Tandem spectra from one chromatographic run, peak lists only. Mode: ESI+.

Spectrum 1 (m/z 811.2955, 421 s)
strong (>30%): 184.0732
medium (5-30%): 124.9997 185.0758 809.0036

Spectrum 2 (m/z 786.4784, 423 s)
strong (>30%): 184.0728
medium (5-30%): 124.9997 184.8628 184.9590 185.0650 185.1667 524.3693 784.0801

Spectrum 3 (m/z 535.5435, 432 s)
strong (>30%): 264.2685 265.2719
medium (5-30%): 252.2679 253.2711 282.2784 283.2823 505.5157 517.5163

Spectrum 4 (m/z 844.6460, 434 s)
strong (>30%): 385.2728 392.2925 776.5558 786.5978 836.6151
medium (5-30%): 184.0723 294.3138 307.2979 635.5394 758.5474 784.5814 785.5406

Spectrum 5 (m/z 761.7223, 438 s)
strong (>30%): 184.0737
medium (5-30%): 579.5347
weak (<5%): 185.0761

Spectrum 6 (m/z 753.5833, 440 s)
strong (>30%): 361.2737 362.2774 392.2920 393.2954 612.5426
medium (5-30%): 484.2833 485.2841 611.5406 735.5511
weak (<5%): 203.1782 294.3148 307.2984 308.3022

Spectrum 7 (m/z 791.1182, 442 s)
strong (>30%): 184.0734
medium (5-30%): 185.0760 186.0773 788.6126

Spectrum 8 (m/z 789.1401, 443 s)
strong (>30%): 184.0731
medium (5-30%): 124.9997 184.9608 185.0753 787.0932
weak (<5%): 86.0975 786.0879

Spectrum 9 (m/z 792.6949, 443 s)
strong (>30%): 184.0732 789.6190
medium (5-30%): 185.0758 186.0773 788.6179
weak (<5%): 124.9997

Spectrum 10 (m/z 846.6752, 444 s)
strong (>30%): 788.6177
medium (5-30%): 184.0730 840.6387 846.6649

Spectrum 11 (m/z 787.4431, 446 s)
strong (>30%): 184.0735
medium (5-30%): 185.0760 613.5553 754.5731

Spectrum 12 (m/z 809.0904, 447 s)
strong (>30%): 184.0729 787.6032
medium (5-30%): 185.0759 788.6148

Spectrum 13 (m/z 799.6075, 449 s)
strong (>30%): 184.0731 788.6146 790.6209
medium (5-30%): 751.5239 789.6193

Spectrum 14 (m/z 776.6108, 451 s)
strong (>30%): 776.6140
medium (5-30%): 184.0722 589.5535 730.5723
weak (<5%): 385.2734

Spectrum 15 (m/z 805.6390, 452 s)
strong (>30%): 805.6419
medium (5-30%): 184.0725 776.6137
weak (<5%): 185.0756 622.4866 664.5718 746.4795 788.6138 789.6148 799.6675

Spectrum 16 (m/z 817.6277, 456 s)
strong (>30%): 184.0733 813.6171 813.6803
medium (5-30%): 185.0768 186.0774 759.5720 814.6347

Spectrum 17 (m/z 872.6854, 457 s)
strong (>30%): 814.6324 864.6477 872.6779
medium (5-30%): 184.0730

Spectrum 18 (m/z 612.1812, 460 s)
strong (>30%): 612.1816
medium (5-30%): 314.2777 355.0698 356.0711 357.0681 576.5074 577.5107
weak (<5%): 239.0943 285.0098 287.0069 299.0619 301.0598 313.2731 337.2753 338.2766 339.2838 340.2923 420.9936

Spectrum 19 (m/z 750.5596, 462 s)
strong (>30%): 750.5579
medium (5-30%): 88.1126 721.5062
weak (<5%): 580.5385

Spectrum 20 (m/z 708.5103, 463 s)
strong (>30%): 663.4559 708.5133
medium (5-30%): 495.2664 551.3280 607.3916 685.4387
weak (<5%): 439.2057 601.5208 701.4175 701.5801

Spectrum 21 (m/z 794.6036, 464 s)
strong (>30%): 764.5993 794.6112
medium (5-30%): 184.0737 495.2668 551.3317 579.5327 607.3976 653.5809 663.4553 708.5128

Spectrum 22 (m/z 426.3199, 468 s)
strong (>30%): 101.0572 180.9566 409.2773
medium (5-30%): 87.0457 162.9449 198.9663 216.9817 258.0357 264.2618
weak (<5%): 104.1093 118.9173 131.0716

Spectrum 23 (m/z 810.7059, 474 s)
strong (>30%): 630.6183 792.6710
medium (5-30%): 184.0730 264.2688 612.6074 648.6286

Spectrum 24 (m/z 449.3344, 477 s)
strong (>30%): 59.0630 413.2651
medium (5-30%): 279.1602 301.1345 391.2890 449.3367

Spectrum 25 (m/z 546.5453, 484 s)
strong (>30%): 149.0233 151.0967 391.2865 429.3710 546.5406
medium (5-30%): 89.0627 133.0826 167.0348 279.1590 333.3136 347.3200 436.3399 436.3543
weak (<5%): 165.1018 261.1441 436.3136 529.5143

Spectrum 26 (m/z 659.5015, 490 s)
strong (>30%): 264.2683 628.5995
medium (5-30%): 262.2524 282.2798 550.6301 610.5891 646.5331 646.6107 659.4987
weak (<5%): 252.2661 280.2619 603.5348

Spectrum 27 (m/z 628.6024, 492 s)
strong (>30%): 576.5331 589.5286 628.6012
medium (5-30%): 262.2515 264.2690 419.3459 475.4175 589.4571 593.5366

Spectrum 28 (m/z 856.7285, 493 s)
strong (>30%): 852.6878
medium (5-30%): 832.5799 856.7292

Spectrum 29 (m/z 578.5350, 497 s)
strong (>30%): 578.5417
medium (5-30%): 251.0363 307.1125 363.1692 419.2305 419.3710 475.2972 478.3857 478.4062 492.4037 492.4658
weak (<5%): 149.0565 163.1164 167.0733 363.1523 419.3588 533.3460 561.4464

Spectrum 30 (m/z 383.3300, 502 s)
strong (>30%): 383.3305
medium (5-30%): 149.0240 195.0170 219.0571 279.0923
weak (<5%): 81.0712 145.0993 167.0359 177.0023 177.0394 195.0397 195.0530 237.0286 237.0645 247.2381 279.1182 304.9444 365.2856

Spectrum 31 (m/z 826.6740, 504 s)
strong (>30%): 184.0732 815.6982
medium (5-30%): 797.6879 826.6652

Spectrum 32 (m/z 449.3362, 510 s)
strong (>30%): 59.0612 429.3721
medium (5-30%): 165.0896 449.3386
weak (<5%): 163.1130

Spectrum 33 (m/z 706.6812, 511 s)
strong (>30%): 706.6823
medium (5-30%): 59.0625 680.6664
weak (<5%): 264.2686 604.6022 607.3884 630.6180 648.6273 662.6413 663.4554 676.6155 704.4203

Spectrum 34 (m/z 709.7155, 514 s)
strong (>30%): 264.2675 630.6158 648.6246 709.7139
medium (5-30%): 88.1126 282.2792 579.5381 604.5951 612.6086 636.6266 654.6376
weak (<5%): 693.6026

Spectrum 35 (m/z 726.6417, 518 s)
strong (>30%): 369.3499 722.6067 726.6353
medium (5-30%): 687.5709 703.5593 722.4925

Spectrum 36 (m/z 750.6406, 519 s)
strong (>30%): 739.6311 750.6368
medium (5-30%): 369.3510 739.5663
weak (<5%): 88.1125 370.3555 383.3721 726.6360

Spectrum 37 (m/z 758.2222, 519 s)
strong (>30%): 758.2204
medium (5-30%): 184.0727 299.0606 359.0281 429.0880 503.1090 750.5590 750.6403
weak (<5%): 225.0426 239.0946 281.0486 341.0172 344.9754 355.0690 369.3512 415.0372 739.6363 741.5243

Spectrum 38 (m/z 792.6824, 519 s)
strong (>30%): 758.2197 758.5653
medium (5-30%): 88.1126 184.0721 299.0609 355.0719 359.0276 369.3506 415.0358 429.0883 503.1056
weak (<5%): 603.5336 651.5390

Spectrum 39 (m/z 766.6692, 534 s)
strong (>30%): 737.6170 766.6648
medium (5-30%): 88.1121 383.3657 384.3699 579.5336 632.6253 725.5456 737.7433
weak (<5%): 264.2665 702.5753 737.5315

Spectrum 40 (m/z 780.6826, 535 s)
strong (>30%): 766.5792 766.6700
medium (5-30%): 102.1277 184.0720 575.5029 581.5479 597.4833 721.4785 725.5433 737.6200 745.6251 763.6376 766.5311
weak (<5%): 146.9811 493.3422 737.7549

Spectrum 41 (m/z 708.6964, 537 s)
strong (>30%): 672.6263 708.6971
medium (5-30%): 59.0624
weak (<5%): 632.6335

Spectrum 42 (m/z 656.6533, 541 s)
strong (>30%): 264.2678 632.6321 656.6489
medium (5-30%): 282.2791 439.3742 614.6202
weak (<5%): 252.2683 632.5637

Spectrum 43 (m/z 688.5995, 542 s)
strong (>30%): 656.6475 688.5978
medium (5-30%): 369.3502 632.6349

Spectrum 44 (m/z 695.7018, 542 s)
strong (>30%): 580.5370 632.6340 688.5977
medium (5-30%): 264.2682 650.6438 656.6477 688.5246
weak (<5%): 369.3479 614.6230

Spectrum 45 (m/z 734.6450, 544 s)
strong (>30%): 184.0723 383.3659 734.6387
medium (5-30%): 88.1117 717.5771
weak (<5%): 335.2222 369.3505 435.3455 437.3575 616.1741

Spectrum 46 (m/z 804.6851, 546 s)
strong (>30%): 413.2657 414.2697 647.4566 804.6810
medium (5-30%): 184.0723 621.4855 745.4767
weak (<5%): 102.1277

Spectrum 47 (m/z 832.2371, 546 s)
strong (>30%): 830.5662 830.7020 832.2431
medium (5-30%): 184.0726 355.0711 649.5180 773.5060 804.5460 804.6855

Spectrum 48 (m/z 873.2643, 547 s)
strong (>30%): 184.0721 786.6008
medium (5-30%): 185.0757 832.5847 873.2581
weak (<5%): 785.5788 814.6061

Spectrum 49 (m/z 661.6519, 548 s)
strong (>30%): 626.6115
medium (5-30%): 346.3328 360.3517 661.6575

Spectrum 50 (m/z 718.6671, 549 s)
strong (>30%): 696.6874 718.6684
medium (5-30%): 369.3515 381.3519 581.5421 678.6745 683.5778 686.6414 696.5901
weak (<5%): 184.0724 293.2108 310.3099 311.2242 346.3329 370.3589 660.6630

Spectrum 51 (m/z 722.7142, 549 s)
strong (>30%): 369.3524 722.7120
medium (5-30%): 59.0617 579.5330 704.6932 718.6743 720.5883 720.6752
weak (<5%): 367.3359 370.3547 371.3586 381.3506 581.5434 607.5663 671.5703 703.5696 705.5008 720.5369

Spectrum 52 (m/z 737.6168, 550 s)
strong (>30%): 369.3517 722.6121 722.7107
medium (5-30%): 59.0621 367.2246 368.2270 370.3535 450.2918 579.5334 607.5656 646.6494 702.5826 720.5948 722.4763 722.5083 723.5640 735.1951
weak (<5%): 350.2213

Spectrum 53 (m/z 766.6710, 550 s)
strong (>30%): 737.5762 766.6646
medium (5-30%): 88.1120 579.5391
weak (<5%): 722.7150

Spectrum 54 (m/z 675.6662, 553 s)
strong (>30%): 360.3520 640.6285
medium (5-30%): 675.6653

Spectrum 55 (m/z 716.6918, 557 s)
strong (>30%): 59.0623 703.6942 716.6922
weak (<5%): 703.5683

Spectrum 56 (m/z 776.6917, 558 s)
strong (>30%): 640.6267 747.6377 776.6888
medium (5-30%): 88.1122 184.0724 369.3510 675.6626 681.6251 734.5620 734.6423 747.7135
weak (<5%): 360.3495 747.7560

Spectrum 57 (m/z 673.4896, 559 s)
strong (>30%): 369.3506 370.3533 371.3569 638.6150
medium (5-30%): 165.0901 304.2339 358.3385 367.3383 570.5226 639.6234
weak (<5%): 161.1303 243.2091 303.2305

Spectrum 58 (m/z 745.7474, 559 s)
strong (>30%): 711.5676
medium (5-30%): 88.1127 343.2232 369.3520

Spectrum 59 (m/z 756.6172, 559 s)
strong (>30%): 696.5822 711.5660 745.7402
medium (5-30%): 184.0732 337.2403 343.2260 355.2521 369.3491 373.2627 745.6246
weak (<5%): 714.5919

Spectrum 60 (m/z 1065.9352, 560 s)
strong (>30%): 391.2837 640.6270
medium (5-30%): 149.0223 279.1576 573.4857 599.5044 675.6656 756.6076 855.7411 890.7754 1065.9392
weak (<5%): 360.3526 577.5167 1048.8644

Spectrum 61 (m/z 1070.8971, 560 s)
strong (>30%): 413.2654 680.6201 1070.8954
medium (5-30%): 391.2820 640.6285 1065.9437
weak (<5%): 675.6635

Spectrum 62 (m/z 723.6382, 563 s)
strong (>30%): 723.6389
medium (5-30%): 59.0620
weak (<5%): 88.1121 369.3508 370.3536 371.3581 372.3646 384.3700 385.3738 551.3269 607.3882 608.5657 636.6639 660.6666 663.4514 678.6699 706.4958 721.3126

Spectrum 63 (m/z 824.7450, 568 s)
strong (>30%): 806.7364 824.7455
medium (5-30%): 264.2680 502.4974
weak (<5%): 184.0723

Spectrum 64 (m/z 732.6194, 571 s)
strong (>30%): 369.3508 709.5513 732.6265
medium (5-30%): 319.2258 341.2087 687.5693 709.6304
weak (<5%): 370.3568

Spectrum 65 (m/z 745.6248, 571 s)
strong (>30%): 745.6238
medium (5-30%): 59.0619 369.3512 732.5526 732.6252
weak (<5%): 184.0713 319.2248 687.5720 709.5587 732.6943

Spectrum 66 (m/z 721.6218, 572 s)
strong (>30%): 721.6230
medium (5-30%): 59.0622 369.3519 663.5698
weak (<5%): 277.2161 295.2258 580.5356 663.4509

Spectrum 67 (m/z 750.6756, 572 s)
strong (>30%): 750.6744
medium (5-30%): 88.1131 721.6229
weak (<5%): 721.4711

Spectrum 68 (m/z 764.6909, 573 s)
strong (>30%): 750.6744 764.6902
medium (5-30%): 102.1280 579.5344 721.6249 750.5607

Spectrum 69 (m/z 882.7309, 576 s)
strong (>30%): 853.6808 882.7291
medium (5-30%): 88.1128 840.6899

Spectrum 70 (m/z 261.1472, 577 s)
strong (>30%): 98.9747 99.9800 116.9887 140.0008 158.0116 159.0133 159.0425 178.0112 195.0167 261.1501
medium (5-30%): 159.9985 176.0273 177.0076 177.0428 178.0480 196.0549 201.0256 219.1059

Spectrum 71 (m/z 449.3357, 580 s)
strong (>30%): 59.0621 445.3665 449.3412
medium (5-30%): 289.2893 307.3000 391.2794 417.3756 427.3593 445.3239
weak (<5%): 163.1456 385.3459 399.3597

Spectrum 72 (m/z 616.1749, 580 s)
strong (>30%): 616.1766
medium (5-30%): 445.3680 449.3454 557.1653
weak (<5%): 102.1262 449.2529 449.2802 498.1536 557.2035 599.4465 614.2139

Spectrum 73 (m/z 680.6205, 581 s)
strong (>30%): 369.3517 680.6208
medium (5-30%): 551.3298 607.3895 616.1757 663.4537
weak (<5%): 161.1312 495.2674 557.1610 616.4692 663.5725 676.2369

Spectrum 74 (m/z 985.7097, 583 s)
strong (>30%): 985.7099
medium (5-30%): 963.7299 980.2739
weak (<5%): 291.2310 503.1073 655.4926 677.4706 890.7218 980.7574 982.5411

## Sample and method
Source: Mus musculus
Time: 10 months
Material: plasma
Treatment: maternal control diet, no BPA
Dataset: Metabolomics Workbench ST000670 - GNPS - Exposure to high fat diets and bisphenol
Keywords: Metabolomics Workbench, ST000670, MS analysis
